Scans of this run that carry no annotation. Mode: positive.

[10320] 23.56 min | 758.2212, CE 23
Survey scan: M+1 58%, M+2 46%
mz  relative abundance
221.0849  177
228.9614  129
239.0961  184
281.0511  402
299.0615  1000
355.0699  461
359.0284  410
415.0358  345
429.0889  662
503.1065  606

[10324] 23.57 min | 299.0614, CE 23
mz  relative abundance
73.0683  936
165.9287  955
228.9693  1000
261.1970  937

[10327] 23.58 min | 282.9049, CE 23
mz  relative abundance
133.0739  1000
185.2405  917
191.9544  865
228.9622  913
250.9106  801

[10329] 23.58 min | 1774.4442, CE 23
mz  relative abundance
202.0889  720
228.9650  1000
241.5115  488
252.4110  456
339.3362  476
505.4657  454
538.3419  447
651.1102  514
821.1852  623
1256.9811  490

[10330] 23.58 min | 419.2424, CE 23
mz  relative abundance
93.9664  172
108.0597  200
202.0778  1000
211.2371  202
306.1763  191
324.4033  204
344.7520  210

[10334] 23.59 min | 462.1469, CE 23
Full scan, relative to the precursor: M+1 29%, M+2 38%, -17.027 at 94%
mz  relative abundance
51.9490  201
88.9780  258
105.9365  314
110.9371  210
149.9644  230
202.0781  1000
228.9694  325
366.3142  212
383.4062  252

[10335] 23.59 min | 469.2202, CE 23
mz  relative abundance
68.0981  174
117.9055  168
141.1386  169
189.1850  174
202.0775  1000
238.1786  146
288.3065  190
310.3480  184
429.0229  164
469.2208  944

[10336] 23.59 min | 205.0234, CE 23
mz  relative abundance
53.9560  158
88.9783  212
171.9111  133
202.0775  729
205.0227  1000

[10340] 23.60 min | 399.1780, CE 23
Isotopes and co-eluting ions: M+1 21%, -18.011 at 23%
mz  relative abundance
88.9780  20
138.1190  23
202.0774  116
228.9599  22
266.8114  19
399.1778  1000

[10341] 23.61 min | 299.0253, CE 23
mz  relative abundance
73.9188  169
103.1264  173
120.0835  156
166.9934  160
202.0777  1000
202.1806  152
225.1273  159
228.9574  251
228.9704  191

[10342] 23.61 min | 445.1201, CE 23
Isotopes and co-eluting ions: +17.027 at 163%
mz  relative abundance
69.9014  157
83.0800  178
152.1569  164
202.0778  1000
290.7723  134
347.2082  170

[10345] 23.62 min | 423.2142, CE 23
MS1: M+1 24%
mz  relative abundance
59.9254  59
63.0094  58
108.8734  67
202.0777  353
228.9667  168
423.2142  1000

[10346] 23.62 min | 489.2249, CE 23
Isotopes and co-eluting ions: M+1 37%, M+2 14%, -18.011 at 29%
mz  relative abundance
198.1518  63
202.0778  228
355.1189  59
489.2249  1000

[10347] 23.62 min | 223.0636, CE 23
mz  relative abundance
51.0284  131
58.9233  145
143.1517  153
202.0784  1000
223.0628  829

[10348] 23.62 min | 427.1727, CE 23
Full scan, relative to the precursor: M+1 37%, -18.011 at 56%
mz  relative abundance
107.0640  168
113.0954  184
182.8017  153
202.0774  1000
202.2197  181
427.1729  644

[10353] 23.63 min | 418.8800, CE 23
mz  relative abundance
51.3769  298
79.2471  285
91.3379  235
109.0917  284
118.5298  248
165.3461  323
228.9686  1000
311.3526  258

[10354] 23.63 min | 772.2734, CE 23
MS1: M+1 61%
mz  relative abundance
148.9886  1000
256.0688  804
470.0153  948
490.0858  869
639.1465  972
645.7230  911

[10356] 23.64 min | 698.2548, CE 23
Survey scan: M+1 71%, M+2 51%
mz  relative abundance
142.1569  557
202.0891  1000
228.9623  876
242.8341  771
276.1742  597
280.2392  566
423.6988  559

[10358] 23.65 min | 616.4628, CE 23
mz  relative abundance
77.0865  708
81.9929  750
126.0549  681
129.9718  697
200.7925  943
228.9651  1000
335.8797  680

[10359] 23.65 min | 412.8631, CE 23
mz  relative abundance
60.0096  911
64.9867  810
85.9761  900
301.1788  1000
395.0560  990

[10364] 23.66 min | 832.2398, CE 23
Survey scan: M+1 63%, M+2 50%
mz  relative abundance
221.0847  124
239.0952  98
281.0523  118
299.0617  209
355.0702  1000
415.0362  116
429.0892  116
622.1563  73
672.1266  80
763.8196  80

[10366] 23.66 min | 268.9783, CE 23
mz  relative abundance
56.0014  804
59.0300  824
59.0769  728
268.9785  1000

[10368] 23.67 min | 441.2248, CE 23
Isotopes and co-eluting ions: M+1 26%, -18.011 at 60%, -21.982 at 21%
mz  relative abundance
59.9120  39
72.0278  41
75.9675  40
81.0995  36
92.0004  44
202.0656  57
228.9633  89
326.8184  44
360.0479  42
441.2242  1000

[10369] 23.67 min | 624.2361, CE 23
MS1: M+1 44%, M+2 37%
mz  relative abundance
88.9782  553
127.0996  451
228.9571  487
228.9704  1000
260.2588  445
593.0942  510

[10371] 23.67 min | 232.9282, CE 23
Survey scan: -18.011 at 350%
mz  relative abundance
62.0245  707
75.0475  578
228.9681  1000

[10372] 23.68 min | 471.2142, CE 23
mz  relative abundance
83.9706  235
131.9155  212
202.0889  406
222.9003  219
337.1279  234
404.7845  239
471.2146  1000

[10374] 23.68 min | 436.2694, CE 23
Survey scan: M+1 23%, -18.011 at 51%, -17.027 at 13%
mz  relative abundance
54.9670  565
202.0657  1000
250.8939  633
259.9199  536
282.9652  680
358.3821  625

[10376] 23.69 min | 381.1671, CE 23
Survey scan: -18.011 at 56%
mz  relative abundance
95.9048  52
139.0274  51
184.9856  72
211.2423  56
381.1672  1000

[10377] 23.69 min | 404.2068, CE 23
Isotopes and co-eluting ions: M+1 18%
mz  relative abundance
89.8797  499
155.1838  470
228.9652  1000
246.7631  490

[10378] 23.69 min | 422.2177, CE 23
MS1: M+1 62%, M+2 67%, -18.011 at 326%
mz  relative abundance
89.0854  860
186.0170  864
245.7701  887
308.2987  823
336.8159  954
388.9238  850
405.3287  867
417.0934  1000

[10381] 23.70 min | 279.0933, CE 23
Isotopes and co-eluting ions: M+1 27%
mz  relative abundance
57.0440  58
131.1512  62
137.0176  57
198.7730  69
228.9608  109
279.0932  1000

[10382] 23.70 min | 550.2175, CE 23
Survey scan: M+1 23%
mz  relative abundance
64.6471  736
89.2362  774
127.1323  756
156.6404  799
272.5239  1000
285.1696  858
310.2927  900

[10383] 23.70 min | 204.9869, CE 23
mz  relative abundance
84.9599  170
136.9940  131
204.9871  1000

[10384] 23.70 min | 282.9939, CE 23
mz  relative abundance
51.9867  559
92.0065  578
92.9752  481
136.0299  537
202.0889  1000
231.9298  578
257.2185  539
282.9941  729

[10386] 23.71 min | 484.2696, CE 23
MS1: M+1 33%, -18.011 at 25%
mz  relative abundance
138.0495  459
202.0659  807
228.9660  1000
322.1289  479
379.3387  511
385.3881  524
403.8418  510
415.5073  506
420.1926  496
484.2757  761

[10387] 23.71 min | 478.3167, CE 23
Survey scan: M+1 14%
mz  relative abundance
88.9781  1000
240.2868  917
264.1621  791
330.7287  782
341.3075  858
421.8412  820
452.8295  812

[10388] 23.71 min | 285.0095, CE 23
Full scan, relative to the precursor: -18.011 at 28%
mz  relative abundance
56.9842  574
59.0296  482
202.0657  918
228.9646  1000

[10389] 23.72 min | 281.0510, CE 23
mz  relative abundance
234.1305  218
245.0458  277
248.8070  258
281.0518  1000

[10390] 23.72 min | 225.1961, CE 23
mz  relative abundance
65.9602  121
180.1221  118
225.1961  1000

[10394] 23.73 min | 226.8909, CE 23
mz  relative abundance
61.0088  511
132.9575  532
202.0889  866
226.8914  1000

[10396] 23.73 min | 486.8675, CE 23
mz  relative abundance
73.9706  863
100.0563  1000
165.9782  845
206.0919  983

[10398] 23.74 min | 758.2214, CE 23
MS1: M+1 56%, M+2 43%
mz  relative abundance
149.0451  135
221.0847  152
239.0952  137
281.0509  316
299.0615  1000
355.0705  347
359.0279  308
415.0365  325
429.0882  592
503.1070  585

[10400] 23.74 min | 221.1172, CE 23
mz  relative abundance
88.0215  47
90.9767  205
106.0079  48
153.1651  51
186.0139  55
202.0659  68
221.1171  1000

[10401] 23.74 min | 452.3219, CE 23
mz  relative abundance
81.0070  516
87.9600  512
142.9992  639
228.9684  1000

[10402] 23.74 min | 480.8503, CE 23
mz  relative abundance
83.0633  932
84.8881  795
169.9855  836
258.1598  853
299.1537  829
393.9652  1000

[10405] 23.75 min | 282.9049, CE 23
mz  relative abundance
52.3262  801
81.4739  918
112.2941  913
139.5252  915
152.5509  841
182.2851  795
184.4703  880
228.9663  1000
238.8399  921

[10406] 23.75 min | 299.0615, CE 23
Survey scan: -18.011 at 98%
mz  relative abundance
113.0559  553
202.0890  1000
225.1276  851
226.8428  671
228.9676  773

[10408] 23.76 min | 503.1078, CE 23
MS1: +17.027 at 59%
mz  relative abundance
149.0453  392
149.9261  355
228.9708  485
234.7784  388
281.0510  484
299.0630  812
311.7056  348
405.3784  469
415.0359  1000
421.8155  361

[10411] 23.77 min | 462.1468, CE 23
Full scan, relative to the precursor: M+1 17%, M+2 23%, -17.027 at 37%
mz  relative abundance
162.0317  464
216.1110  491
228.9629  1000
291.9937  521
349.4161  510

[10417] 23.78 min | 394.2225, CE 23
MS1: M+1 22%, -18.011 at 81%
mz  relative abundance
71.9828  551
111.0713  555
187.8832  509
202.0891  1000
314.7400  597

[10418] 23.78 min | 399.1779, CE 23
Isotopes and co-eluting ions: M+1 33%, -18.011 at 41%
mz  relative abundance
92.8767  20
162.0693  19
165.8652  19
228.9687  44
254.9339  18
318.0852  21
399.1776  1000

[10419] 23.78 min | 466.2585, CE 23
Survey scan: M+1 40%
mz  relative abundance
88.9781  902
93.0646  796
98.8923  888
268.0720  784
423.8649  865
462.8072  1000

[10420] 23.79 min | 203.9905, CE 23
mz  relative abundance
46.9075  146
80.0385  141
103.0507  154
202.0889  320
203.9906  1000

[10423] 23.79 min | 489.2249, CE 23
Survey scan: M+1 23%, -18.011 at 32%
mz  relative abundance
129.0057  45
145.0359  53
228.9666  112
243.9805  55
265.2968  51
359.1153  48
380.3868  54
393.2965  52
393.9185  60
489.2248  1000

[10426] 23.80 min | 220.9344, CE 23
mz  relative abundance
56.9647  214
75.0335  211
90.9766  1000
202.0891  432

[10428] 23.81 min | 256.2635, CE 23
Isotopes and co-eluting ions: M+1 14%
mz  relative abundance
228.9695  8
256.2633  1000

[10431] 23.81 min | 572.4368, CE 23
mz  relative abundance
119.8861  504
163.0820  502
180.8719  461
228.9650  1000
228.9781  517
365.6895  593

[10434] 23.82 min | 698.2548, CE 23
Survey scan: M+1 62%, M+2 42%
mz  relative abundance
198.8968  569
204.2258  493
228.9622  1000
442.6832  579
495.5083  667

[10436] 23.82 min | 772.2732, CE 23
mz  relative abundance
91.9081  693
159.9496  681
186.1071  747
221.7980  779
228.9714  1000
241.7283  750
301.8141  823
327.3953  869
351.9848  772
381.1413  725

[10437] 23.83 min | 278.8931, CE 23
mz  relative abundance
54.0623  165
146.1239  136
170.1055  177
228.9612  1000
251.9040  161

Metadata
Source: Homo sapiens
Mass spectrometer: Thermo Orbitrap Exploris 240
Preparation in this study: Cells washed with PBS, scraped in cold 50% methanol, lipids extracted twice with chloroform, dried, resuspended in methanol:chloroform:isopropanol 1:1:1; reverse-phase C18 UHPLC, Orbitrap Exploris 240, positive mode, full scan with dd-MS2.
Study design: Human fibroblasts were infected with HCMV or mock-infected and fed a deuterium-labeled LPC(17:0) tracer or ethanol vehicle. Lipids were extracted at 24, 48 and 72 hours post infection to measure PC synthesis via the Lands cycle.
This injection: treatment: HCMV infection (TB40/E-GFP); time: 24 hours post infection; material: cultured fibroblast cells; strain: HFF-hTERT fibroblasts
Title: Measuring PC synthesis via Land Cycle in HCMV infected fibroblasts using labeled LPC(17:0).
